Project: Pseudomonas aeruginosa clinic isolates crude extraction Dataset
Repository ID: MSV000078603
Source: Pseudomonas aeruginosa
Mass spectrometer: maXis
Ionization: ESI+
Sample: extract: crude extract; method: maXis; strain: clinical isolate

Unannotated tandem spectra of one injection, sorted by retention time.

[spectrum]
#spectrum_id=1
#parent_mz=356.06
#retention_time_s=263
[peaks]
207.05:84.5,
243.05:19.4,
244.03:19.1,
253.04:100.0,
253.54:41.1,
255.04:22.0,
263.01:19.4,
281.01:24.2,
321.20:17.9,
337.08:20.4

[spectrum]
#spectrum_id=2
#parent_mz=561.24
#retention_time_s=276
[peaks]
213.12:16.5,
245.10:13.5,
293.91:14.8,
406.20:16.8,
411.13:13.5,
430.15:13.7,
507.48:15.9,
559.16:19.6,
561.18:20.3,
561.24:100.0

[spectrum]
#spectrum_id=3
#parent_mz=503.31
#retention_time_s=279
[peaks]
186.08:4.0,
242.15:18.1,
243.15:3.8,
244.16:100.0,
245.16:19.5,
246.14:5.2,
258.14:8.4,
260.16:51.5,
261.16:19.0,
295.86:4.3

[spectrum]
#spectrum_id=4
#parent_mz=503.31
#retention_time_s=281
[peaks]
213.09:3.2,
242.15:9.9,
244.16:100.0,
245.17:25.2,
246.14:29.5,
247.14:3.8,
258.14:8.1,
260.16:64.9,
261.16:15.1,
372.66:3.0

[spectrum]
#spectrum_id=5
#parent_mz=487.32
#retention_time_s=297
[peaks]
242.15:19.2,
243.15:5.8,
244.16:100.0,
245.17:17.6

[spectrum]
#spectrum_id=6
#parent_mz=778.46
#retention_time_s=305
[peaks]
258.18:16.8,
260.16:100.0,
261.16:17.9,
421.03:23.4,
422.03:8.4,
423.03:10.0,
463.07:13.0,
507.11:6.7,
515.07:5.7,
525.11:9.2

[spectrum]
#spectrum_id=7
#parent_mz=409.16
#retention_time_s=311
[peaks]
292.90:20.6,
321.20:60.3,
334.85:21.3,
339.21:100.0,
352.86:36.8,
368.87:21.1,
370.87:26.6,
371.88:20.2,
388.88:24.2,
409.17:59.0

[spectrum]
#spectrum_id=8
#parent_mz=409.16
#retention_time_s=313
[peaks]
232.93:21.0,
274.88:26.8,
293.86:20.7,
321.20:42.5,
334.85:46.5,
339.21:100.0,
341.22:28.9,
357.22:24.1,
370.87:25.2,
409.16:72.9

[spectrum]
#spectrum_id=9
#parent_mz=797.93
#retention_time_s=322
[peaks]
258.18:100.0,
259.18:28.4,
260.16:65.4,
261.16:10.9,
270.17:27.0,
280.16:14.8,
282.14:26.6,
539.31:7.6,
540.82:10.1,
575.26:9.5

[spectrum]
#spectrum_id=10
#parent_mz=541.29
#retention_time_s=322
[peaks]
258.18:9.1,
259.17:9.0,
260.16:8.1,
270.18:100.0,
271.18:15.1,
274.18:9.6,
280.16:17.4,
281.16:9.4,
282.14:19.9,
286.17:50.2

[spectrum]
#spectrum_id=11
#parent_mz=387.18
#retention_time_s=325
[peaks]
147.11:8.7,
175.01:100.0,
176.01:8.0,
227.04:8.6,
231.07:16.6,
275.06:16.2,
316.12:9.1,
331.12:19.3,
334.12:10.1,
352.13:6.0

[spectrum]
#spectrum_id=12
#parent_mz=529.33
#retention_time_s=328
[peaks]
260.16:6.1,
270.18:100.0,
271.18:23.2,
272.19:14.8,
273.19:4.0,
274.17:6.4
